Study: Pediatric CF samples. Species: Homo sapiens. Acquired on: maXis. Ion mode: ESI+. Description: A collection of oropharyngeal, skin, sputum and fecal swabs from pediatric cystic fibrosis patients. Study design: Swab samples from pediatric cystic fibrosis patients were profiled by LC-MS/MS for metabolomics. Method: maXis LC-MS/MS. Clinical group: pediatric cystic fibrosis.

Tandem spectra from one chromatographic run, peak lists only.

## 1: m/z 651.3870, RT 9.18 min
strong (>30%): 278.9886 337.1038
medium (5-30%): 203.1795 232.9847 235.0153 250.9911 260.9778 279.9927 297.0019 335.0530 338.1072 353.0634 409.1234 595.3504

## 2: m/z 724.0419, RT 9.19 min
strong (>30%): 117.0916 175.1316 233.1741 291.2142 349.2578 361.2730 505.3249 721.3752
medium (5-30%): 362.2779 407.3023 465.3314 542.4385 563.3739 722.3912

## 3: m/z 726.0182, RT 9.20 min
strong (>30%): 117.0901 175.1361 186.1212 233.1714 291.2160 349.2579 367.2633 389.2511 407.3009 447.2961 505.3360 679.4567
medium (5-30%): 361.2733 465.3417

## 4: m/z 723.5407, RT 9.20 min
strong (>30%): 117.0921 175.1330 186.1236 233.1745 291.2110 542.4400 721.3751
medium (5-30%): 157.1219 361.2716 389.2528 465.3286 505.3326 563.3678 721.4831

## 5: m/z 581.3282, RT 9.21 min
strong (>30%): 581.3262
medium (5-30%): 125.1294 217.1336 223.0234 245.0152 251.0216 305.1349 379.2007 396.3737 404.3064 479.2654 480.2679 507.2522 526.2636

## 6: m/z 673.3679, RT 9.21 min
strong (>30%): 407.2029 673.3672
medium (5-30%): 279.1204 293.0289 305.0609 408.2103 617.3066 671.4615
weak (<5%): 149.0593 251.1323 351.1391 435.2013 543.2349 618.3120

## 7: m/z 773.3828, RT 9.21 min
strong (>30%): 773.3832
medium (5-30%): 184.0749 274.2151 315.0934 365.1368 487.1669 527.2384 717.3276
weak (<5%): 121.0984 133.0890 313.2715 316.1008 431.0995 461.3062

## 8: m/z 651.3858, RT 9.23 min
strong (>30%): 278.9895 337.1029
medium (5-30%): 109.1035 204.9919 207.0007 232.9846 250.9940 263.0616 279.9908 296.9956 335.0515 353.0615 409.1217 649.4355

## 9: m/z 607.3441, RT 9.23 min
strong (>30%): 605.3275 607.3425
medium (5-30%): 271.0112 433.2116 449.3186 495.2152 551.2815 553.2783 605.3918
weak (<5%): 183.0997 221.1547 299.0789 441.1409 552.2744

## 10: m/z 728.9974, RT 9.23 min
strong (>30%): 117.0921 175.1311 184.0750 389.2545 447.2971 505.3269 728.9974
medium (5-30%): 157.1245 186.1255 215.1444 233.1711 291.2173 313.1996 726.4713

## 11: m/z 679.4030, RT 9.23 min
strong (>30%): 365.1337 679.4003
medium (5-30%): 337.1022 366.1379 677.3918
weak (<5%): 203.1266 205.0453 229.0353 309.2760 338.1053 498.4448 623.3362 676.3674 677.4497

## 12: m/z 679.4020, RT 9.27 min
strong (>30%): 679.4018
medium (5-30%): 337.1030 365.1375 623.3441
weak (<5%): 229.0359 306.0628 309.2750 338.1044 366.1416 381.1361 619.3444 624.3464 662.6141 677.3875

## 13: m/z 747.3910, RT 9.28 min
strong (>30%): 445.1823
medium (5-30%): 184.0718 417.1815 446.1848 747.3950
weak (<5%): 325.0158 435.1961 447.1921 463.2005 606.5497 679.4007 743.5179 745.4818 745.5289

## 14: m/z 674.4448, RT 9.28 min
strong (>30%): 277.0693 305.0638 323.0779 379.1359
medium (5-30%): 251.1259 295.0796 306.0698 334.1447 380.1380 390.1994 407.2006 408.2116 435.2009 453.2151

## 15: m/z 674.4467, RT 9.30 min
strong (>30%): 305.0668 323.0767 333.1344 379.1427
medium (5-30%): 195.0665 277.0713 278.0721 295.0852 321.1324 351.1448 397.1452 407.2008 435.1911 436.2014

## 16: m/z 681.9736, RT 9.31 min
strong (>30%): 401.2153 679.4042 680.4054
medium (5-30%): 197.0056 215.0168 243.0880 271.0794 272.0894 289.0907 337.1025 345.1548 365.1387 457.2740 680.4633

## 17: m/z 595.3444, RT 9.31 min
strong (>30%): 595.3462
medium (5-30%): 465.2035 539.2800 540.2823
weak (<5%): 257.0300 259.0325 309.2794 353.2804 466.2049 483.2186 485.2238 493.2752 593.3366 593.4532

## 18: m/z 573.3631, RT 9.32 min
strong (>30%): 257.0284
medium (5-30%): 139.0388 165.0186 167.0371 183.0305 184.0329 211.0222 214.1216 229.0296 239.0211 313.0941 337.1043 571.4126
weak (<5%): 213.1108

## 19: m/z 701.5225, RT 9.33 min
strong (>30%): 184.0730 233.1719 540.4607 541.4615
medium (5-30%): 99.0808 159.1373 364.2598 425.1485 445.2391 447.2951 522.4543 621.4172 699.4941 701.5286

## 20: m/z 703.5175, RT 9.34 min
strong (>30%): 117.0911 184.0726 540.4614 541.4655
medium (5-30%): 115.0747 175.1332 233.1759 365.1309 445.3375 483.3506 542.4661 621.4107 701.3657 701.5087

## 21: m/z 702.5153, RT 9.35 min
strong (>30%): 184.0738 540.4608 541.4673
medium (5-30%): 157.1235 175.1334 233.1724 337.2705 339.2841 447.2981 505.3324 621.4088 679.4563 699.4842 702.5200

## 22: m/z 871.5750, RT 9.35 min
strong (>30%): 871.5742
medium (5-30%): 156.1697 167.1116 179.1438 215.1266 260.2423 308.7260 309.2844 329.2296 337.1118 361.3476 428.3492 445.2335 869.5652

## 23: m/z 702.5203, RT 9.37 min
strong (>30%): 184.0725 540.4630 541.4608 699.4861 702.5119
medium (5-30%): 108.0846 156.0997 175.1341 244.1636 337.2697 339.2875 351.0735 447.2965 505.3388

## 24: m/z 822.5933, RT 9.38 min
strong (>30%): 215.1262 309.2784
medium (5-30%): 131.0829 184.0728 191.1032 191.1826 197.1160 310.2799 323.2690 459.3210 505.3530 507.3642 819.4654 822.5937

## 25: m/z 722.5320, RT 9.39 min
strong (>30%): 115.0747 117.0904 233.1724 585.4143 672.4985
medium (5-30%): 99.0795 184.0719 289.2018 329.1939 361.2672 445.2756 447.2848 465.3339 621.3227

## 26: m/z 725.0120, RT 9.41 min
strong (>30%): 723.3890
medium (5-30%): 115.0744 164.9195 185.1139 231.1603 233.1747 289.2006 291.2119 361.2722 363.2891 585.4149 721.3728 722.3785 723.5115

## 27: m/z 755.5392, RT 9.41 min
strong (>30%): 184.0732 233.1733 560.5065
medium (5-30%): 117.0862 175.1318 186.1254 291.2175 299.7223 367.2825 439.0865 495.1463 722.5515 751.5440 753.5320

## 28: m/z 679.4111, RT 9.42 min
strong (>30%): 365.1376 491.3298 677.3815
medium (5-30%): 175.0957 184.9810 193.1526 211.0889 227.1203 337.1062 366.1378 423.2031 539.3150 549.2564 621.3237

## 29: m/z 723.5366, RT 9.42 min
strong (>30%): 115.0746 214.1377 289.1970 361.2736 585.4109 721.3772
medium (5-30%): 184.0722 185.1207 191.1267 224.1674 337.2720 363.2895 389.2445 721.4376

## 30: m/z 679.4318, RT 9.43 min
strong (>30%): 337.1047 365.1316 505.3542 623.3376 677.3843
medium (5-30%): 121.0626 187.1448 229.0305 239.1442 321.0640 409.3394 491.3308 549.2647 676.4561

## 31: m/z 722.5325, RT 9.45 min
strong (>30%): 115.0752 133.0842 183.0998 289.1872 361.2737 364.2599 386.7879 542.4498 585.4024 621.3362 719.4850 720.4760 720.5227 720.5784

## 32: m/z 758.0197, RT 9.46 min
strong (>30%): 184.0725 758.0197
medium (5-30%): 117.0905 175.1322 389.2492 447.2917 505.3498 563.3719 564.3787 621.4169 755.5425
weak (<5%): 118.0938 186.1242 722.5613

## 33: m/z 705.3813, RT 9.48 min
strong (>30%): 705.3794
medium (5-30%): 184.0737 361.1595 447.1978 476.2370 649.3250 703.5313
weak (<5%): 117.0908 305.0690 322.0652 323.0685 375.1775 650.3279 702.9515

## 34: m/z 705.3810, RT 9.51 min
strong (>30%): 184.0722 705.3834
medium (5-30%): 157.1254 175.1285 361.1596 362.1682 389.2474 447.1868 447.2954 476.2350 505.3285 621.4259 703.4393 703.5122

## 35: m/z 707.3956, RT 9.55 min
strong (>30%): 707.3978
medium (5-30%): 184.0727 651.3339
weak (<5%): 295.0141 296.0067 365.1315 366.1385 426.1529 577.2594 578.2634 595.2798 633.3226 652.3360 705.3782

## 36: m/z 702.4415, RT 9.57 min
strong (>30%): 295.0068 313.0184
medium (5-30%): 221.0058 223.0214 249.0015 267.0128 276.9965 296.0117 314.0214 369.0801 425.1429
weak (<5%): 184.0739 251.0170 351.0750

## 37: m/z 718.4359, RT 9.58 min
strong (>30%): 237.0037 264.9958 283.0060 293.0648 311.0033 311.0760 323.1470 339.0688 423.2015 497.2708 525.2710
medium (5-30%): 367.0668 367.1371 469.2124

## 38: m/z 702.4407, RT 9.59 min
strong (>30%): 295.0073 313.0181
medium (5-30%): 184.0742 221.0047 223.0229 249.0037 251.0189 267.0125 296.0125 351.0703 369.0821 425.1404
weak (<5%): 314.0180 563.3733

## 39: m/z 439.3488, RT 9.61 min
strong (>30%): 439.3542
medium (5-30%): 121.1049 123.0826 135.1156 137.0949 137.1314 163.1078 175.1490 217.1929 233.1493 241.2143 259.2487 301.2117 437.3394

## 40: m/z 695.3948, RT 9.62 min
strong (>30%): 695.3939
medium (5-30%): 521.2747 593.3290 621.3261 639.3264 693.4574
weak (<5%): 291.2180 419.1998 437.2100 505.3498 594.3303 595.3303 693.3765 693.5493

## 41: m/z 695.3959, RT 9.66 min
strong (>30%): 695.3965
medium (5-30%): 593.3258 621.3212 639.3521 693.3828 693.4489
weak (<5%): 117.0894 227.1319 519.2603 521.2638 594.3345 595.3452 622.3272 639.3233

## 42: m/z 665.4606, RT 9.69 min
strong (>30%): 599.4331 663.4066 663.4898 665.4610
medium (5-30%): 90.9774 185.1540 199.1380 227.1281 313.2699 409.2202 455.3756 480.3567 600.4347 621.4130

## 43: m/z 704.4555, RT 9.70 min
strong (>30%): 295.0060 297.0230 313.0167 315.0338
medium (5-30%): 225.0391 249.0018 251.0166 267.0126 298.0263 316.0407 369.0798 371.0939 427.1581 651.3329

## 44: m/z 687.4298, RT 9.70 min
strong (>30%): 297.0230 315.0323
medium (5-30%): 179.0317 207.0250 223.0279 225.0395 249.0015 267.0154 295.0049 298.0248 313.0202 316.0353 371.0934 427.1564

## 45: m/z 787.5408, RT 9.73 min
strong (>30%): 186.1221 393.2945 394.3005 413.2641 414.2688 447.2942 787.5421
medium (5-30%): 117.0900 175.1320 233.1728 273.1860 389.2487 505.3299 679.4517

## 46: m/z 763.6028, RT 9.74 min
strong (>30%): 184.0726 283.2596 393.2971
medium (5-30%): 117.0861 157.1240 173.1275 184.2130 215.1601 233.1744 284.2619 377.3125 394.3014 761.5300 761.5815

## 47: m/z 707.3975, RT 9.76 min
strong (>30%): 297.0249 315.0320 365.1358 707.3953
medium (5-30%): 184.0728 225.0414 251.0170 279.0110 298.0261 337.1021 371.0940 372.0941 651.3323 653.3486

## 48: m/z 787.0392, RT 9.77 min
strong (>30%): 784.5618 787.0373
medium (5-30%): 175.1322 186.1234 215.1429 233.1733 244.1651 273.1848 389.2475 447.2929 505.3304 563.3756 621.4148 679.4547

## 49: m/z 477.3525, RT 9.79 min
strong (>30%): 477.3548
medium (5-30%): 475.3609
weak (<5%): 135.1129 137.0965 163.1250 179.1418 179.1787 211.0603 249.1821 311.2995 363.1729 464.2185

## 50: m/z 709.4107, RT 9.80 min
strong (>30%): 709.4097
medium (5-30%): 365.1345 653.3411 707.3977 707.4769
weak (<5%): 315.0297 316.0395 337.1008 579.2811 597.2888 651.3391 654.3526 706.1458 706.4773

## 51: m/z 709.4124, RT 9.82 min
strong (>30%): 709.4150
medium (5-30%): 184.0765 365.1374 579.2709 653.3427 707.3929 707.4800 707.5443
weak (<5%): 211.1678 316.0373 337.1113 366.1345 706.4983 707.1417

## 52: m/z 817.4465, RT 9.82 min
strong (>30%): 817.4504
medium (5-30%): 175.1322 233.1773 287.0334 288.0514 337.1129 343.0966 477.3627 607.3459 762.3827 786.5508 813.6358 815.5603 815.6154

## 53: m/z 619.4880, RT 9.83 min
strong (>30%): 319.2228 617.4750 619.4873
medium (5-30%): 111.1169 147.1142 197.0769 233.0729 309.1674 333.1687 335.1868 335.2225 364.2187 365.1386 599.4785

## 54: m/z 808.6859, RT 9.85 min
strong (>30%): 184.0738 283.2625 284.2641 309.2781
medium (5-30%): 146.9811 175.1285 199.1331 309.2260 310.2854 389.2537 751.5403 804.5881 805.4503 808.6846

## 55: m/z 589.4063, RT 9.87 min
strong (>30%): 589.4027
medium (5-30%): 85.1017 111.0945 135.0836 145.1154 197.1278 227.1769 231.2005 233.1147 277.2108 333.1613 335.2144 587.3911 587.4661

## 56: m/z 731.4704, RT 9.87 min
strong (>30%): 184.0738
medium (5-30%): 175.1499 185.0748 253.8709 276.2504 325.0555 337.0994 341.0534 395.1406 543.3641 727.5206 729.5146 729.5508 731.4641

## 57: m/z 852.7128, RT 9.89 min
strong (>30%): 283.2621 852.7036
medium (5-30%): 103.0782 221.1411 263.1533 284.2634 309.2349 315.2875 483.0827 565.4594 808.0078 849.6891 850.5884 850.7117

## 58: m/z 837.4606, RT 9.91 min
strong (>30%): 309.2767 837.4667
medium (5-30%): 310.2831 311.2886 321.2382 337.2328 342.0141 735.4047 833.4601 833.5123 833.5863 834.7178 835.5563 835.5990

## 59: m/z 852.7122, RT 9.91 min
strong (>30%): 283.2626 852.7022
medium (5-30%): 184.0727 227.2347 255.1170 284.2646 309.2347 597.4562 679.4697 808.9791 849.5264 849.7287 850.4587 850.5417

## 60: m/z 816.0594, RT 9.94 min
strong (>30%): 816.0580
medium (5-30%): 117.0905 175.1324 186.1246 215.1486 389.2505 409.0734 447.2889 505.3315 595.2723 621.4221 813.0846 813.5827 813.6304

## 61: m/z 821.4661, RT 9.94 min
strong (>30%): 821.4669
medium (5-30%): 155.0716 177.1087 184.0768 323.2545 353.0075 410.0779 423.3265 477.3570 503.3364 818.6169 819.4413 819.5496 819.6118

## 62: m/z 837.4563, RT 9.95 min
strong (>30%): 309.2775 837.4619
medium (5-30%): 175.1362 183.2088 310.2797 311.2912 735.3934 736.3882 781.3964 833.4509 834.7028 835.4526 835.5775 835.7134

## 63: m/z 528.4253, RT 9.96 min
strong (>30%): 167.1074 209.1159
medium (5-30%): 101.0629 107.0875 127.0747 147.1164 149.0949 163.1090 168.1082 181.1220 191.1045 197.1128 210.1202 493.3932

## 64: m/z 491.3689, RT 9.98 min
strong (>30%): 491.3699
medium (5-30%): 109.0635 125.0956 132.9872 173.0907 227.1715 235.1312 267.1179 291.1624 405.1853 453.3405 472.4499 489.3754 489.4773

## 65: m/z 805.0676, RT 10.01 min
strong (>30%): 117.0896 157.1209 175.1326 233.1749 349.2605 505.3358
medium (5-30%): 291.2204 365.1360 367.2737 407.3161 563.3672 599.4423 802.6229 803.5588

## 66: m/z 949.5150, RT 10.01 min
strong (>30%): 949.5097
medium (5-30%): 119.0913 262.1800 265.8488 337.1071 395.3088 405.0424 533.3840 782.5562 834.6166 945.7072 946.7098 947.7093 947.7592

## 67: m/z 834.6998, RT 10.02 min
strong (>30%): 309.2779
medium (5-30%): 310.2805 311.3112 337.1075 379.0671 425.0748 435.1255 481.1315 481.2100 499.1501 537.2733 538.2010 832.6959 834.7038

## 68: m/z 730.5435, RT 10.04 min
strong (>30%): 184.0721 568.4885
medium (5-30%): 138.0895 207.0849 339.2783 391.3161 392.2962 401.2213 550.4810 569.4932 726.5854 727.5712 728.5154 730.5499

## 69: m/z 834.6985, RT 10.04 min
strong (>30%): 309.2751
medium (5-30%): 157.1267 184.0736 283.2639 295.0138 304.9995 310.2779 319.2242 482.2155 537.2646 538.2684 583.2736 639.3358 834.6986

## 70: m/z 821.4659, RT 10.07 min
strong (>30%): 821.4645
weak (<5%): 177.1130 184.0733 215.1418 305.2426 395.1976 505.3812 523.2480 579.3571 765.3894 766.4063 817.5549 819.4474 819.5604

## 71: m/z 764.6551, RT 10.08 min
strong (>30%): 184.0731 283.2616 284.2648
medium (5-30%): 167.0809 260.2377 265.2464 309.2763 327.2881 337.1118 429.3641 761.6218 762.5018 764.6453
weak (<5%): 575.3911

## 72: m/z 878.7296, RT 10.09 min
strong (>30%): 309.2787 310.2796 451.3488 469.3693 878.7341
medium (5-30%): 109.0531 133.0861 175.1477 184.0739 201.1650 448.3544 452.3530 808.5811 876.6030

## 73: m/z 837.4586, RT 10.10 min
strong (>30%): 837.4581
medium (5-30%): 309.2764 835.4788
weak (<5%): 184.0760 310.2800 311.2911 537.2715 639.3459 641.3410 781.3955 782.4008 834.4603 834.5802 835.6652

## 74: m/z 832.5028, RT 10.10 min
strong (>30%): 309.2768 537.2687 639.3359
medium (5-30%): 310.2786 323.0081 335.1494 349.0159 359.0255 409.2221 435.1995 453.1367 481.2004 538.2709 640.3368

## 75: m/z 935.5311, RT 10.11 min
strong (>30%): 933.5161 935.5347
medium (5-30%): 247.1743 259.1353 277.2082 283.2592 449.0711 450.0653 474.0552 487.3471 488.3748 783.1946 893.5308 933.6402

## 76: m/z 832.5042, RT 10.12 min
strong (>30%): 309.2762 481.2048 537.2690 538.2672 639.3385 640.3389
medium (5-30%): 310.2742 349.0149 350.9938 351.0724 367.0312 425.0686 435.1937 583.2762

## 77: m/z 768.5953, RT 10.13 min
strong (>30%): 184.0712 260.2359 283.2611 284.2620
medium (5-30%): 109.1030 261.2218 261.2682 278.2432 337.1025 570.5236 629.5410 750.5790 765.4751 765.5369

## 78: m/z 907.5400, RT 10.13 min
strong (>30%): 907.5363
medium (5-30%): 135.1197 190.0195 293.2142 305.2402 333.2034 365.2598 471.2935 770.5353 904.6570 905.5283 905.6502
weak (<5%): 283.1678 866.0153

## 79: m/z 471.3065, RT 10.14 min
strong (>30%): 471.3102
medium (5-30%): 95.0843 109.1080 150.0623 261.1101 281.2649 401.2838 452.3610 469.3780
weak (<5%): 243.0931 247.2415 269.2047 317.2365 337.0898

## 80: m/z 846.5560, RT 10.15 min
strong (>30%): 355.0296 411.0889 844.5770
medium (5-30%): 175.1339 337.0955 353.0139 467.1497 485.1645 503.3646 541.2326 621.4324 738.4980 843.6682 844.6461

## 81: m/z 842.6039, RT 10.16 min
strong (>30%): 175.1325 838.4650 839.4675 839.6517 840.4595
medium (5-30%): 117.0893 233.1713 505.3326 563.3688 597.2903 795.5522 840.1196 840.6520 842.6049

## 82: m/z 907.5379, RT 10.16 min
strong (>30%): 471.3062 905.5244 907.5319
medium (5-30%): 79.0552 95.0884 130.0953 175.0873 207.1793 293.2018 465.0568 478.3513 562.2714 904.7128 905.6431

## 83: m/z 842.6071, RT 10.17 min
strong (>30%): 157.1213 175.1328 233.1742 838.4641 839.4625 839.6565 842.6021
medium (5-30%): 117.0919 215.1419 389.2535 407.2997 621.4217 840.4728 840.6534

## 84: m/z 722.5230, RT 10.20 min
strong (>30%): 117.0892 175.1305 233.1736 283.2635 505.3408 719.4918 720.6321
medium (5-30%): 115.0723 159.1403 235.1628 284.2672 291.2170 447.2936 563.3773

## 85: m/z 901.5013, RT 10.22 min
strong (>30%): 901.5012
medium (5-30%): 283.2643 899.6774
weak (<5%): 230.1972 284.2671 409.0783 481.2501 607.2687 845.4632 898.6138 898.6634 898.7179 899.4805 899.6263

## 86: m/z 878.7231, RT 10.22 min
strong (>30%): 309.2776 310.2808 878.7180
medium (5-30%): 115.0783 175.1305 233.1741 376.9922 394.9998 451.0625 507.1271 749.3893 845.0765 846.0657 875.5132

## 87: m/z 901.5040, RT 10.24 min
strong (>30%): 901.5035
medium (5-30%): 897.7376 898.7402
weak (<5%): 199.1643 283.2580 309.2816 376.9915 471.3001 475.1332 477.1426 562.2764 898.6678 899.6044 899.6572

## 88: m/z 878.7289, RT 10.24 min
strong (>30%): 309.2770 310.2800 878.7243
medium (5-30%): 115.0725 117.0923 163.0786 376.9908 395.0007 433.0504 505.3361 844.5901 874.6590 875.5240 875.6912

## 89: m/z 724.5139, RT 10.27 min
strong (>30%): 115.0741 117.0931 175.1342 233.1719 283.2596 313.2062 389.2533 505.3320 563.3790 621.4180 655.4314 679.4540 721.6385 722.5140

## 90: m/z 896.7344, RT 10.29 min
strong (>30%): 283.2616
medium (5-30%): 124.0895 151.1108 284.2676 337.2340 376.9790 507.1365 563.1733 797.5767 893.5965 894.5530 894.6169 894.6996 896.7379

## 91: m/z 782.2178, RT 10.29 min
strong (>30%): 175.1320 184.0709 465.3723 505.3381 737.4974 779.5758 780.5518 780.6447
medium (5-30%): 99.0802 117.0916 291.2119 302.2070 448.2961 738.5081
